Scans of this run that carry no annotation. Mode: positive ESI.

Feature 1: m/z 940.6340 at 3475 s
264.177=221 598.752=553 616.686=999 684.531=331 751.136=239 880.800=262 881.575=381 903.889=472 915.008=234 921.891=689

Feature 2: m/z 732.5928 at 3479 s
178.127=124 184.149=999 425.332=93 467.708=123 587.621=425 608.557=241 609.662=859 612.703=173 635.661=173 671.874=100

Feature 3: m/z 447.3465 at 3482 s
135.049=124 141.188=416 180.926=122 289.172=999 347.015=71 415.409=222 429.513=218 431.131=262

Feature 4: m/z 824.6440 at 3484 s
184.023=999 185.010=280 186.058=94 639.657=54 641.649=89 683.668=266 765.704=212

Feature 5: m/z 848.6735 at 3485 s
184.068=955 549.605=110 566.389=198 665.582=739 726.464=101 750.639=207 761.406=168 788.297=132 789.657=999 830.928=137

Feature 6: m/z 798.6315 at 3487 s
184.023=999 185.011=156 186.010=52 657.674=92 739.643=105

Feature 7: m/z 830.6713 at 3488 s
184.014=362 384.105=70 489.510=125 490.516=59 491.353=41 546.274=61 565.572=56 812.696=91 816.386=51 830.682=999

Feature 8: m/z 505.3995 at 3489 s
281.018=578 379.458=130 393.086=132 445.487=497 446.529=999 447.312=397 469.434=188 478.496=188 479.360=147 499.231=224

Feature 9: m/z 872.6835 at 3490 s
310.125=540 464.460=999 490.368=663 563.797=498 573.425=534 812.920=536 813.711=633 844.911=527 846.331=715 858.552=638

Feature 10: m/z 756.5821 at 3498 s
146.982=199 184.073=999 363.290=160 364.292=307 365.295=198 391.320=82 392.325=169 393.327=114 551.542=143 697.514=356

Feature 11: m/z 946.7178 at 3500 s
574.669=64 604.741=195 785.355=74 850.439=92 883.639=62 886.680=106 887.819=110 928.832=999 930.008=106 946.724=346

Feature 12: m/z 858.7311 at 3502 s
184.058=999 297.006=86 464.448=538 467.320=74 490.584=125 563.860=208 675.647=268 676.619=199 799.576=300 800.622=130

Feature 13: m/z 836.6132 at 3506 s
146.982=999 184.073=311 467.253=41 631.565=434 653.547=784 777.539=209 836.613=68

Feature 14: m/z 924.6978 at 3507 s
490.600=506 706.752=507 742.053=485 799.600=999 806.933=522 864.739=511 876.082=425 878.043=819 905.938=695 906.606=969

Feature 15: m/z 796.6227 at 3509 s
184.042=999 655.638=128 737.629=205

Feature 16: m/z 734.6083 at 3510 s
183.996=999 551.519=159 589.612=331 610.639=115 611.763=335 716.870=50

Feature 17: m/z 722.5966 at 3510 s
184.073=999 185.077=243 186.078=107

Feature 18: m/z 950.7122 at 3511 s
656.625=305 810.671=779 827.474=368 890.461=999 892.734=296 905.255=295 906.886=257 908.516=278 932.121=744 933.001=586

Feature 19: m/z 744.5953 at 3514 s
184.024=999 504.400=53 683.671=59 684.657=519 685.690=134

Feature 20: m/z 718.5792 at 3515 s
184.048=574 293.332=53 379.087=88 419.282=55 454.678=132 573.747=79 675.508=180 699.936=61 704.944=67 718.584=999

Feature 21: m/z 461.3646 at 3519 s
179.853=278 209.084=999 405.234=772 457.347=512

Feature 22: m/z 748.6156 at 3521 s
184.059=999 185.041=253 186.085=103

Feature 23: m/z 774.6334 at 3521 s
184.007=999 185.014=211 186.098=64 731.527=108

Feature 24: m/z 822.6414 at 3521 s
184.007=999 639.552=75 681.739=140 762.741=50 763.657=307

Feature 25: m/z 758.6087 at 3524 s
184.034=999 504.376=72 699.581=140

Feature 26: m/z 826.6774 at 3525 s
184.084=68 544.445=47 571.607=88 767.658=999 768.563=84 783.678=60

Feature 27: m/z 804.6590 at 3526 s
262.238=143 489.362=167 490.574=165 497.432=163 520.193=206 624.746=999 626.686=298 706.507=139 761.526=291 774.548=171

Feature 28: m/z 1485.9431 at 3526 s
734.785=365 768.761=999 808.641=282 810.560=416 1112.770=318 1168.833=323 1301.868=393 1422.146=313 1425.155=370 1426.166=479

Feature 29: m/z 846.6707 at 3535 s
184.081=97 464.446=293 561.978=91 639.757=77 663.648=145 723.498=140 759.485=94 786.879=319 787.620=999 828.601=147

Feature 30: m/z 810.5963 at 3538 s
146.982=999 184.073=772 605.550=443 627.531=720 751.523=198 810.599=81

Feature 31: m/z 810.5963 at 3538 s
627.585=145 629.734=68 630.764=214 648.665=89 751.570=999

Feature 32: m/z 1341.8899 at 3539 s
702.712=151 850.876=126 1028.626=203 1085.542=132 1140.338=179 1179.985=171 1281.309=256 1281.918=204 1298.011=128 1323.937=999

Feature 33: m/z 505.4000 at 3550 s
250.190=411 352.231=999 364.130=742 380.245=809 447.386=592 486.208=808 493.293=570

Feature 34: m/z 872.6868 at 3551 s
310.022=98 464.489=653 465.715=92 490.462=223 491.473=94 492.444=192 504.260=86 785.648=221 812.651=207 813.737=999

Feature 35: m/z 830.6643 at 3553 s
184.110=656 446.375=103 490.147=66 544.271=64 733.890=77 749.353=130 771.459=189 787.628=114 812.536=315 830.674=999

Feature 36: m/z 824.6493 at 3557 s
183.978=999 185.042=100 641.541=231 701.438=66 726.718=108 765.541=811 781.538=64 782.583=100 806.460=171 807.928=71

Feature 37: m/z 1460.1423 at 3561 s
364.256=138 392.263=280 393.300=105 589.688=172 590.687=132 730.626=999 731.638=890 953.868=127 981.015=122 981.907=299

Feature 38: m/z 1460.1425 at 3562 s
339.399=84 364.246=119 367.314=56 392.207=270 589.517=171 712.664=44 729.979=107 730.614=999 952.850=97 980.936=210

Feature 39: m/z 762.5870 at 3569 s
183.986=999 184.999=148 186.012=59 577.556=107 621.716=50

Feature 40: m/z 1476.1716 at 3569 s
392.361=308 605.624=789 606.623=985 730.631=535 731.621=389 746.559=779 747.627=999 969.871=148 997.028=186 997.964=313

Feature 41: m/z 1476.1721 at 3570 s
367.364=52 392.472=73 605.617=820 730.693=360 744.804=90 746.557=999 874.855=62 875.566=89 926.369=63 996.962=126

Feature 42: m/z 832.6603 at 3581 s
184.073=123 185.077=7 832.663=999

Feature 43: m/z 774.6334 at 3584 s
184.006=999 185.025=295 186.060=121 731.641=296 756.762=87

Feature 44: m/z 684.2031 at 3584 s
149.045=506 221.084=429 225.043=414 239.095=204 281.051=170 285.010=393 299.062=209 341.018=681 355.070=339 359.029=999

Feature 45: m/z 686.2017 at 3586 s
149.045=564 221.084=623 341.017=582 343.015=625 355.070=538 357.068=606 359.028=825 360.028=494 361.026=999 431.086=468

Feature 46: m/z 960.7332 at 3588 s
618.723=308 821.037=74 836.730=73 837.529=97 901.017=74 901.820=147 902.832=89 924.232=70 942.772=999 943.776=203

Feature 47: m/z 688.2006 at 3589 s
149.045=373 221.084=352 223.080=320 343.015=643 357.067=656 359.037=321 361.026=999 362.026=349 363.024=347 431.087=326

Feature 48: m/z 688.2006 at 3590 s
342.972=166 356.089=78 357.032=266 358.124=118 429.179=123 430.124=201 431.071=988 432.071=641 433.066=999 670.884=83

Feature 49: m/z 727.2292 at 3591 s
414.741=591 443.428=503 444.462=302 445.281=271 461.533=135 492.540=173 585.555=288 628.618=526 668.432=132 683.677=999

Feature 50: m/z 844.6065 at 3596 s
721.672=57 785.588=999 801.659=60

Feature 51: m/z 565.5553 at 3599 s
155.175=346 215.118=267 253.276=485 281.297=813 299.350=460 335.221=302 509.424=999 534.797=334 547.696=627 549.381=393

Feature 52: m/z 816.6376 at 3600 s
183.969=999 185.008=251 186.012=79 631.643=90 718.678=57 757.657=178 773.632=40 798.824=64 816.641=250

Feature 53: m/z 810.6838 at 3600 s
146.982=335 184.073=999 605.549=131 627.531=227 751.521=64

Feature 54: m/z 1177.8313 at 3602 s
791.583=923 810.722=374 813.795=356 884.040=371 1015.681=354 1117.882=616 1140.744=441 1159.897=999 1160.668=333 1169.152=389

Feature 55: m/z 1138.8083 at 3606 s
708.714=201 752.755=167 770.597=130 773.701=190 800.675=135 870.086=175 1079.804=185 1120.729=999 1121.574=250 1122.627=357

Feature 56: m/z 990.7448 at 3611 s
648.934=238 875.888=157 910.813=326 929.922=197 934.718=250 937.120=150 950.869=267 964.334=237 972.828=999 973.775=272

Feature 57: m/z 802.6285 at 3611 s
184.116=999 514.541=132 516.184=46 519.033=56 617.715=155 661.809=46 678.638=190 679.814=109 759.747=360 784.858=249

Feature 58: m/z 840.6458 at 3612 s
184.023=999 516.388=70 517.358=105 518.024=93 543.201=103 544.349=149 607.428=89 717.540=94 781.480=387 821.075=113

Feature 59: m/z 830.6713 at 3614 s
184.039=999 325.118=206 443.847=244 476.320=160 490.346=173 647.753=464 771.651=301 787.859=537 810.613=234 812.751=284

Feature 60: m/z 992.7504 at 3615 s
388.085=196 735.680=156 783.807=165 830.581=158 905.293=208 911.685=193 931.742=215 933.500=999 956.809=194 974.755=774

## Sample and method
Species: Homo sapiens
Mass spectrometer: LTQ Orbitrap Velos
Material: cultured lung cells, lipid extract
Time: 0 h
Strain: Calu-3
Treatment: mock infection
Method: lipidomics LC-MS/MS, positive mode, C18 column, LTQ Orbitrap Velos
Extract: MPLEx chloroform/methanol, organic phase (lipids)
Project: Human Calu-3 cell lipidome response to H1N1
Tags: omics, lipidomics, H7N9
